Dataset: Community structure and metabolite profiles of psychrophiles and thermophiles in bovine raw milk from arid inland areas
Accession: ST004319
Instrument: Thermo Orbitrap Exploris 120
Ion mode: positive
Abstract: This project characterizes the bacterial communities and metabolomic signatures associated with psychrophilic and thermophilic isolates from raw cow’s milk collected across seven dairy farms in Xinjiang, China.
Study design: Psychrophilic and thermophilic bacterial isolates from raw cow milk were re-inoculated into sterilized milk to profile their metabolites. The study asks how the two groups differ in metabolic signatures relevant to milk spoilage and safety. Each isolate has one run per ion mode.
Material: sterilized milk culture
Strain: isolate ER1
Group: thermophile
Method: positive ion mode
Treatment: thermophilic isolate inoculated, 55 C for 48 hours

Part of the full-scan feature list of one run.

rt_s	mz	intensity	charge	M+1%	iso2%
53	247.167	2.7e5	1	16	-
53	394.134	1.6e5	1	17	-
53	166.098	1.1e5	-	-	-
53	200.165	8.8e4	-	-	-
53	244.191	7.5e4	-	-	-
53	294.862	7.4e4	-	-	-
53	290.189	7.1e4	-	-	-
53	352.124	6.8e4	-	-	-
53	268.104	6.7e4	-	-	-
53	334.113	6.0e4	-	-	-
53	206.175	5.3e4	-	-	-
53	252.160	5.3e4	-	-	-
53	173.956	4.2e4	-	-	-
53	646.200	4.1e4	-	-	-
53	316.103	4.0e4	-	-	-
53	227.834	3.7e4	-	-	-
53	279.194	3.7e4	-	-	-
53	102.128	3.5e4	-	-	-
53	326.850	3.5e4	-	-	-
53	669.175	3.4e4	-	-	-
53	133.930	1.0e5	-	-	-
53	156.138	8.4e4	-	-	-
53	242.844	6.5e4	-	-	-
53	302.800	5.3e4	-	-	-
53	271.526	5.1e4	-	-	-
53	213.983	5.0e4	-	-	-
53	174.953	4.9e5	-	-	-
53	302.196	3.9e5	1	14	-
53	100.510	2.0e5	-	-	-
53	195.122	9.5e4	-	-	-
53	151.941	7.8e4	-	-	-
53	667.176	6.1e4	-	-	-
53	303.884	6.0e4	-	-	-
53	376.124	5.0e4	-	-	-
53	236.128	4.9e4	-	-	-
53	668.177	4.3e4	-	-	-
53	358.114	3.7e4	-	-	-
53	314.825	3.5e4	-	-	-
53	130.050	1.9e5	-	-	-
53	346.223	1.7e5	1	19	-
53	127.979	1.3e5	-	-	-
53	170.961	1.2e5	-	-	-
53	300.199	9.4e4	2	41	-
53	143.034	6.5e4	-	-	-
54	173.078	3.7e5	-	-	-
54	133.927	2.2e5	-	-	-
54	293.855	1.1e5	-	-	-
54	217.105	8.8e4	-	-	-
54	207.925	6.1e4	-	-	-
54	324.853	5.5e4	-	-	-
54	176.953	1.8e5	-	-	-
54	192.138	1.8e5	-	-	-
54	203.975	1.6e5	-	-	-
54	162.948	9.3e4	-	-	-
54	151.097	6.5e4	-	-	-
54	304.797	5.7e4	-	-	-
54	205.972	5.6e4	-	-	-
54	149.956	4.7e4	-	-	-
54	261.131	4.0e4	-	-	-
54	164.945	4.0e4	-	-	-
55	180.959	1.4e5	-	-	-
55	182.956	5.0e4	1	18	-
55	284.834	4.3e4	-	-	-
55	209.922	4.4e4	-	-	-
56	110.020	3.0e5	-	-	-
56	324.217	3.5e4	-	-	-
57	142.976	7.1e4	-	-	-
57	168.025	3.6e4	-	-	-
57	184.003	1.4e5	-	-	-
57	160.987	9.5e4	-	-	-
57	199.975	3.7e5	1	4	62
58	112.018	2.3e5	-	-	-
58	176.959	1.2e5	-	-	-
58	189.967	5.6e4	-	-	-
58	203.971	5.4e4	-	-	-
58	178.960	4.5e4	-	-	-
58	158.949	1.1e5	-	-	-
58	102.013	4.2e4	-	-	-
58	145.990	1.0e5	-	-	-
59	125.986	1.9e5	-	-	-
59	177.008	5.7e4	-	-	-
59	134.039	5.4e4	-	-	-
59	127.979	2.4e5	-	-	-
59	101.509	1.0e5	-	-	-
59	186.993	8.3e4	-	-	-
59	158.998	7.3e4	-	-	-
59	185.115	4.0e4	-	-	-
59	169.006	4.4e4	-	-	-
60	139.988	1.7e5	-	-	-
60	301.141	1.7e5	1	19	-
60	140.996	1.6e5	-	-	-
60	101.012	3.8e4	-	-	-
60	112.018	3.1e5	-	-	-
60	115.964	1.7e5	-	-	-
60	143.040	1.3e5	-	-	-
60	102.034	1.2e5	-	-	-
60	100.011	1.1e5	-	-	-
60	142.991	6.1e4	-	-	-
60	111.519	5.4e4	-	-	-
60	128.987	4.7e4	-	-	-
